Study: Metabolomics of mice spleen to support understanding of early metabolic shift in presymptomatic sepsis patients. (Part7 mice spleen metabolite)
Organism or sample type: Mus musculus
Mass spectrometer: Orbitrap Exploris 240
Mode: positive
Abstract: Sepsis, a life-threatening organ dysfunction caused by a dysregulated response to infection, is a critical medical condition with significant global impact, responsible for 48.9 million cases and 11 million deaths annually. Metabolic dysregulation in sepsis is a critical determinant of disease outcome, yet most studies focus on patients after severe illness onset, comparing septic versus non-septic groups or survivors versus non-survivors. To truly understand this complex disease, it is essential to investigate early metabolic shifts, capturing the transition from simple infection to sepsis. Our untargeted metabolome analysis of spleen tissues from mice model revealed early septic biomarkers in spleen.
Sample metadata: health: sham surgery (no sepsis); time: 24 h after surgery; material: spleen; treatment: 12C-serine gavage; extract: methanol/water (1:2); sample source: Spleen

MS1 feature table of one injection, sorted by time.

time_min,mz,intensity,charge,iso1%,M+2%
7.06,803.761,3.7e5,-,-,-
7.06,730.874,3.2e5,-,-,-
7.06,803.962,3.2e5,-,-,-
7.06,803.861,3.1e5,-,-,-
7.06,803.663,2.6e5,2,69,-
7.06,794.155,2.5e5,-,-,-
7.06,741.880,2.4e5,-,-,-
7.06,141.091,2.1e5,-,-,-
7.06,803.561,2.1e5,2,128,-
7.06,325.222,2.1e5,-,-,-
7.06,123.080,1.9e5,-,-,-
7.06,815.766,1.9e5,-,-,-
7.07,630.728,7.9e5,-,-,-
7.07,766.057,7.2e5,3,70,-
7.07,631.330,6.8e5,-,-,-
7.07,919.066,5.2e5,-,-,-
7.07,919.267,4.7e5,-,-,-
7.07,918.866,4.3e5,-,-,-
7.07,765.890,4.1e5,3,146,-
7.07,311.142,4.0e5,-,-,-
7.07,751.385,3.1e5,3,87,-
7.07,919.466,2.8e5,-,-,-
7.07,901.860,2.8e5,-,-,-
7.07,751.553,2.3e5,-,-,-
7.07,765.722,2.3e5,-,-,-
7.07,595.983,2.0e5,-,-,-
7.07,730.966,2.0e5,-,-,-
7.09,846.066,1.2e6,-,-,-
7.09,846.167,1.2e6,-,-,-
7.09,769.334,1.0e6,1,48,-
7.09,489.315,9.2e5,2,46,-
7.09,770.427,8.1e5,1,26,-
7.09,845.766,7.2e5,2,95,-
7.09,443.323,6.3e5,-,-,-
7.09,939.850,5.1e5,-,-,-
7.09,705.140,4.8e5,3,68,-
7.09,484.314,3.8e5,-,-,-
7.09,770.792,3.7e5,-,-,-
7.09,774.145,3.4e5,-,-,-
7.09,769.608,3.3e5,-,-,-
7.09,704.973,3.1e5,3,130,-
7.09,706.139,2.7e5,3,100,-
7.09,901.661,2.6e5,-,-,-
7.09,706.308,2.5e5,-,-,-
7.09,918.664,2.4e5,1,75,-
7.09,818.947,2.2e5,-,-,-
7.09,506.295,2.2e5,-,-,-
7.09,901.460,2.1e5,-,-,-
7.09,773.964,1.9e5,-,-,-
7.09,774.054,1.8e5,-,-,-
7.09,358.270,1.8e5,-,-,-
7.10,769.152,1.2e6,1,14,18
7.10,769.243,1.1e6,1,17,17
7.10,845.966,1.1e6,-,-,-
7.10,769.061,1.1e6,1,13,-
7.10,281.184,1.0e6,-,-,-
7.10,845.866,8.5e5,2,64,-
7.10,770.517,7.0e5,-,-,-
7.10,769.425,7.0e5,-,-,-
7.10,768.970,6.7e5,-,-,-
7.10,769.517,6.3e5,-,-,-
7.10,705.224,6.3e5,1,40,-
7.10,806.418,4.9e5,-,-,-
7.10,846.467,4.6e5,1,65,-
7.10,770.609,4.1e5,-,-,-
7.10,705.057,4.0e5,3,86,-
7.10,777.898,4.0e5,-,-,-
7.10,770.697,3.8e5,-,-,-
7.10,806.168,3.7e5,-,-,-
7.10,939.740,3.7e5,3,121,-
7.10,706.391,3.4e5,-,-,-
7.10,768.877,3.2e5,-,-,-
7.10,600.280,3.1e5,1,37,-
7.10,805.918,3.0e5,-,-,-
7.10,940.184,2.9e5,-,-,-
7.10,578.297,2.7e5,-,-,-
7.10,846.566,2.7e5,1,84,-
7.10,778.231,2.4e5,-,-,-
7.10,847.366,2.3e5,-,-,-
7.10,939.630,2.3e5,3,178,-
7.10,847.669,2.3e5,2,134,-
7.10,777.729,2.1e5,3,150,-
7.10,769.697,2.1e5,-,-,-
7.10,933.274,2.0e5,-,-,-
7.10,933.473,1.9e5,-,-,-
7.10,847.269,1.9e5,-,-,-
7.10,819.049,1.8e5,-,-,-
7.10,770.878,1.8e5,-,-,-
7.10,848.063,1.7e5,-,-,-
7.10,933.074,1.7e5,-,-,-
7.10,645.136,1.6e5,-,-,-
7.11,511.328,8.7e5,2,53,-
7.11,88.022,7.6e5,-,-,-
7.11,721.424,3.7e5,3,126,-
7.11,245.138,3.3e5,-,-,-
7.11,285.131,2.7e5,-,-,-
7.12,228.232,3.9e5,-,-,-
7.12,184.133,2.7e5,-,-,-
7.12,306.155,2.4e5,-,-,-
7.12,343.137,2.3e5,-,-,-
7.13,852.693,1.6e6,2,54,-
7.13,533.341,1.0e6,2,53,-
7.13,344.254,9.7e5,-,-,-
7.13,852.442,8.2e5,2,149,-
7.13,280.238,5.5e5,-,-,-
7.13,682.557,5.3e5,-,-,-
7.13,366.236,4.6e5,-,-,-
7.13,293.186,4.4e5,-,-,-
7.13,682.357,4.0e5,-,-,-
7.13,682.758,3.0e5,-,-,-
7.14,219.138,8.8e5,-,-,-
7.14,627.688,8.6e5,3,102,-
7.14,555.354,8.1e5,2,47,-
7.14,366.176,7.6e5,-,-,-
7.14,373.090,6.8e5,-,-,-
7.14,335.134,5.5e5,-,-,-
7.14,229.143,4.2e5,-,-,-
7.14,301.162,3.9e5,-,-,-
7.14,128.107,2.6e5,-,-,-
7.14,269.136,2.6e5,-,-,-
7.14,277.141,2.4e5,-,-,-
7.14,815.420,2.3e5,-,-,-
7.14,104.963,1.8e5,-,-,-
7.15,921.869,1.7e6,-,-,-
7.15,922.070,1.7e6,-,-,-
7.15,921.669,1.2e6,-,-,-
7.15,229.227,1.1e6,-,-,-
7.15,753.887,1.1e6,-,-,-
7.15,922.270,9.9e5,-,-,-
7.15,768.058,9.6e5,-,-,-
7.15,753.720,7.8e5,3,128,-
7.15,904.463,6.8e5,-,-,-
7.15,922.469,5.8e5,-,-,-
7.15,904.663,5.6e5,-,-,-
7.15,754.221,5.2e5,-,-,-
7.15,921.468,4.8e5,-,-,-
7.15,904.263,4.6e5,1,33,-
7.15,697.898,4.2e5,-,-,-
7.15,552.843,4.1e5,-,-,-
7.15,658.767,3.5e5,-,-,-
7.15,241.141,3.3e5,-,-,-
7.15,905.064,3.2e5,-,-,-
7.15,753.554,3.1e5,-,-,-
7.15,697.648,3.1e5,-,-,-
7.15,780.442,2.7e5,-,-,-
7.15,659.053,2.0e5,3,85,-
7.15,794.949,2.0e5,-,-,-
7.15,186.149,1.9e5,-,-,-
7.15,936.479,1.8e5,-,-,-
7.16,577.367,7.4e5,2,50,-
7.16,614.838,4.2e5,-,-,-
7.16,169.122,3.3e5,-,-,-
7.16,936.075,2.9e5,-,-,-
7.16,780.232,2.5e5,3,92,-
7.16,780.066,2.4e5,3,105,-
7.16,168.138,2.1e5,-,-,-
7.16,321.131,1.8e5,-,-,-
7.17,599.380,6.8e5,2,59,-
7.17,811.249,5.5e5,-,-,-
7.17,223.130,4.9e5,-,-,-
7.17,973.498,4.6e5,-,-,-
7.17,107.085,4.4e5,-,-,-
7.17,811.082,4.2e5,3,115,-
7.17,973.297,4.2e5,-,-,-
7.17,695.643,3.8e5,-,-,-
7.17,973.097,3.7e5,-,-,-
7.17,695.357,3.4e5,-,-,-
7.17,811.583,3.4e5,-,-,-
7.17,973.697,3.0e5,-,-,-
7.17,695.787,2.9e5,-,-,-
7.17,830.357,2.5e5,-,-,-
7.17,163.075,2.4e5,-,-,-
7.17,191.104,2.2e5,-,-,-
7.17,830.558,1.8e5,-,-,-
7.17,955.891,1.6e5,-,-,-
7.18,695.501,3.0e5,-,-,-
7.18,805.432,2.3e5,2,158,-
7.18,796.576,1.6e5,2,148,-
7.20,621.393,4.4e5,2,54,-
7.20,805.682,4.3e5,2,53,-
7.20,726.428,2.8e5,-,-,-
7.21,643.407,4.7e5,-,-,-
7.21,782.424,3.9e5,3,84,-
7.21,472.302,3.6e5,-,-,-
7.21,117.091,3.0e5,-,-,-
7.21,434.275,2.5e5,-,-,-
7.21,434.949,1.8e5,-,-,-
7.22,273.167,5.1e5,-,-,-
7.22,665.420,3.6e5,-,-,-
7.22,233.115,3.5e5,-,-,-
7.22,207.159,2.7e5,-,-,-
7.23,331.142,5.5e5,-,-,-
7.23,101.060,3.6e5,-,-,-
7.23,687.432,2.7e5,-,-,-
7.24,155.047,1.3e6,-,-,-
7.24,177.112,1.2e6,-,-,-
7.24,103.039,1.2e6,-,-,-
7.24,199.094,9.5e5,-,-,-
7.24,332.197,8.2e5,-,-,-
7.24,327.170,5.4e5,-,-,-
7.24,127.015,5.1e5,-,-,-
7.24,121.050,5.0e5,-,-,-
7.24,98.984,2.8e5,-,-,-
7.24,709.447,2.1e5,-,-,-
7.24,235.154,2.0e5,-,-,-
7.24,131.107,1.8e5,-,-,-
7.25,731.459,2.1e5,-,-,-
7.26,336.165,4.8e5,-,-,-
7.26,664.365,3.6e5,-,-,-
7.27,88.022,1.1e6,-,-,-
7.27,179.107,9.4e5,-,-,-
7.27,151.112,8.0e5,-,-,-
7.27,223.130,7.0e5,-,-,-
7.27,179.961,6.1e5,-,-,-
7.27,202.144,5.2e5,-,-,-
7.27,133.101,4.5e5,-,-,-
7.27,225.018,3.9e5,-,-,-
7.27,93.070,3.8e5,-,-,-
7.27,201.089,3.0e5,-,-,-
7.27,133.065,3.0e5,-,-,-
7.27,142.123,2.7e5,-,-,-
7.27,163.061,2.7e5,-,-,-
7.27,193.122,2.7e5,-,-,-
7.27,834.690,2.6e5,-,-,-
7.27,181.071,2.3e5,-,-,-
7.27,775.985,1.7e5,-,-,-
7.28,651.871,1.1e6,2,79,-
7.28,211.094,7.5e5,-,-,-
7.28,203.128,5.3e5,-,-,-
7.28,189.112,5.2e5,-,-,-
7.28,171.102,4.8e5,-,-,-
7.28,183.102,4.0e5,-,-,-
7.28,225.043,4.0e5,-,-,-
7.28,123.117,3.3e5,-,-,-
7.28,752.905,1.9e5,-,-,-
7.28,819.431,1.7e5,-,-,-
7.30,227.091,4.6e5,-,-,-
7.30,842.051,3.4e5,-,-,-
7.30,320.171,2.4e5,-,-,-
7.30,200.107,2.0e5,-,-,-
7.30,768.402,1.6e5,-,-,-
7.31,204.105,5.7e5,-,-,-
7.31,226.191,3.8e5,-,-,-
7.31,756.741,2.5e5,-,-,-
7.32,172.133,1.5e6,-,-,-
7.32,185.115,1.1e6,-,-,-
7.32,155.107,8.3e5,-,-,-
7.32,195.099,5.9e5,-,-,-
7.32,83.086,5.8e5,-,-,-
7.32,109.101,3.7e5,-,-,-
7.32,154.123,3.4e5,-,-,-
7.32,195.138,3.2e5,-,-,-
7.32,187.132,1.7e5,-,-,-
7.32,137.096,1.7e5,-,-,-
7.33,380.252,1.6e6,-,-,-
7.33,227.125,1.3e6,-,-,-
7.33,173.117,4.0e5,-,-,-
7.34,213.112,2.3e5,-,-,-
7.35,129.091,8.5e5,-,-,-
7.35,213.149,2.9e5,-,-,-
7.35,199.169,2.1e5,-,-,-
7.36,651.368,1.5e6,3,102,-
7.36,198.149,9.6e5,-,-,-
7.36,87.044,2.9e5,-,-,-
7.37,89.071,1.6e6,-,-,-
7.37,177.127,8.4e5,-,-,-
7.37,186.149,5.9e5,-,-,-
7.37,240.157,2.9e5,-,-,-
7.38,207.159,9.1e5,-,-,-
7.38,165.127,5.7e5,-,-,-
7.38,341.244,4.6e5,-,-,-
7.38,85.065,2.9e5,-,-,-
7.38,304.894,2.7e5,-,-,-
7.38,199.180,2.6e5,-,-,-
7.38,81.070,2.0e5,-,-,-
7.39,95.086,1.2e6,-,-,-
7.39,183.138,1.1e6,-,-,-
7.39,201.149,5.8e5,-,-,-
7.39,314.850,2.6e5,-,-,-
7.41,289.212,1.0e6,-,-,-
7.41,818.445,4.4e5,-,-,-
7.42,767.137,1.5e6,-,-,-
7.42,457.339,1.3e6,-,-,-
7.43,828.308,1.7e6,1,23,-
7.43,828.469,1.6e6,-,-,-
7.43,828.228,1.6e6,-,-,-
7.43,796.489,1.5e6,1,53,56
7.43,766.915,1.5e6,3,71,-
7.43,862.737,1.3e6,-,-,-
7.43,769.063,1.3e6,-,-,-
7.43,862.863,1.2e6,-,-,-
7.43,739.704,1.2e6,-,-,-
7.43,862.653,1.1e6,-,-,-
7.43,767.766,1.1e6,-,-,-
7.43,828.549,1.1e6,-,-,-
7.43,739.848,9.8e5,-,-,-
7.43,796.721,9.6e5,-,-,-
7.43,797.411,9.4e5,1,63,-
7.43,796.297,8.2e5,-,-,-
7.43,739.527,8.0e5,-,-,-
7.43,900.071,8.0e5,-,-,-
7.43,768.909,6.5e5,-,-,-
7.43,828.147,6.2e5,-,-,-
7.43,862.946,5.8e5,-,-,-
7.43,798.600,5.2e5,-,-,-
7.44,828.389,1.7e6,-,-,-
7.44,828.428,1.6e6,-,-,-
7.44,828.508,1.6e6,-,-,-
7.44,828.268,1.5e6,-,-,-
7.44,796.643,1.5e6,-,-,-
7.44,900.202,1.2e6,1,44,-
7.44,767.175,1.2e6,-,-,-
7.44,739.632,1.0e6,-,-,-
7.44,862.822,1.0e6,-,-,-
7.44,739.489,1.0e6,-,-,-
7.44,769.099,9.5e5,-,-,-
7.44,798.369,8.8e5,-,-,-
7.44,829.108,8.1e5,-,-,-
7.44,797.296,8.0e5,-,-,-
7.44,796.760,7.3e5,-,-,-
7.44,796.839,5.9e5,3,195,-
7.44,900.423,4.9e5,-,-,-
7.44,768.948,4.6e5,-,-,-
7.45,766.878,1.8e6,3,85,-
7.45,739.598,1.7e6,-,-,-
7.45,814.441,1.6e6,-,-,-
7.45,652.355,1.5e6,-,-,-
7.45,652.555,1.2e6,-,-,-
7.45,900.290,1.1e6,-,-,-
7.45,767.876,9.8e5,-,-,-
7.45,830.424,8.3e5,-,-,-
7.45,739.811,7.6e5,-,-,-
7.45,798.565,5.2e5,-,-,-
7.46,566.112,1.8e6,-,-,-
7.46,807.781,1.5e6,-,-,-
7.46,565.711,1.4e6,-,-,-
7.46,942.517,1.1e6,-,-,-
7.46,862.779,9.9e5,-,-,-
7.46,808.447,5.8e5,-,-,-
7.46,828.827,4.0e5,-,-,-
7.47,309.227,1.1e6,-,-,-
7.47,566.313,9.2e5,-,-,-
7.48,255.157,6.8e5,-,-,-
7.49,643.033,1.7e6,-,-,-
7.49,642.364,1.7e6,-,-,-
7.49,771.438,1.7e6,-,-,-
7.49,167.107,4.5e5,-,-,-
7.50,563.510,1.6e6,-,-,-
7.50,709.130,7.9e5,-,-,-
7.50,78.210,7.5e5,-,-,-
7.50,717.114,6.9e5,-,-,-
7.50,709.380,6.8e5,-,-,-
7.50,563.710,6.1e5,-,-,-
7.52,965.743,1.0e6,-,-,-
7.52,772.997,3.2e5,-,-,-
7.52,101.060,2.6e5,-,-,-
7.53,293.196,4.1e5,-,-,-
7.53,170.118,2.8e5,-,-,-
7.53,100.076,2.6e5,-,-,-
7.53,304.176,2.1e5,-,-,-
7.54,88.022,5.6e5,-,-,-
7.54,241.142,1.8e5,-,-,-
7.55,212.165,1.2e6,-,-,-
7.56,158.027,1.4e6,-,-,-
7.56,236.072,1.3e6,-,-,-
7.56,104.963,2.1e5,-,-,-
7.57,197.151,8.8e5,-,-,-
7.57,109.065,6.5e5,-,-,-
7.57,315.134,4.5e5,-,-,-
7.57,151.112,4.1e5,-,-,-
7.58,268.188,7.8e5,-,-,-
7.58,236.162,7.7e5,-,-,-
7.59,347.170,1.0e6,-,-,-
7.59,227.128,3.1e5,-,-,-
7.59,179.143,2.3e5,-,-,-
7.59,215.164,1.8e5,-,-,-
7.59,227.164,1.8e5,-,-,-
7.60,207.138,7.2e5,-,-,-
7.61,203.128,1.2e6,-,-,-
7.61,216.196,8.1e5,-,-,-
7.61,439.278,6.8e5,-,-,-
7.61,238.178,4.6e5,-,-,-
7.61,417.265,4.5e5,-,-,-
7.61,225.110,4.3e5,-,-,-
7.61,217.143,3.6e5,-,-,-
7.63,181.122,1.1e6,-,-,-
7.63,483.304,8.1e5,-,-,-
7.63,461.291,8.1e5,-,-,-
7.64,505.317,9.6e5,2,49,-
7.64,527.330,7.7e5,-,-,-
7.64,88.022,2.7e5,-,-,-
7.64,118.979,1.7e5,-,-,-
7.65,570.423,1.3e6,1,35,-
7.65,381.254,1.2e6,1,28,-
7.65,549.343,6.3e5,2,60,-
7.65,628.604,5.7e5,-,-,-
7.65,628.854,5.4e5,-,-,-
7.65,571.356,5.3e5,-,-,-
7.65,353.266,2.3e5,-,-,-
7.65,193.121,1.7e5,-,-,-
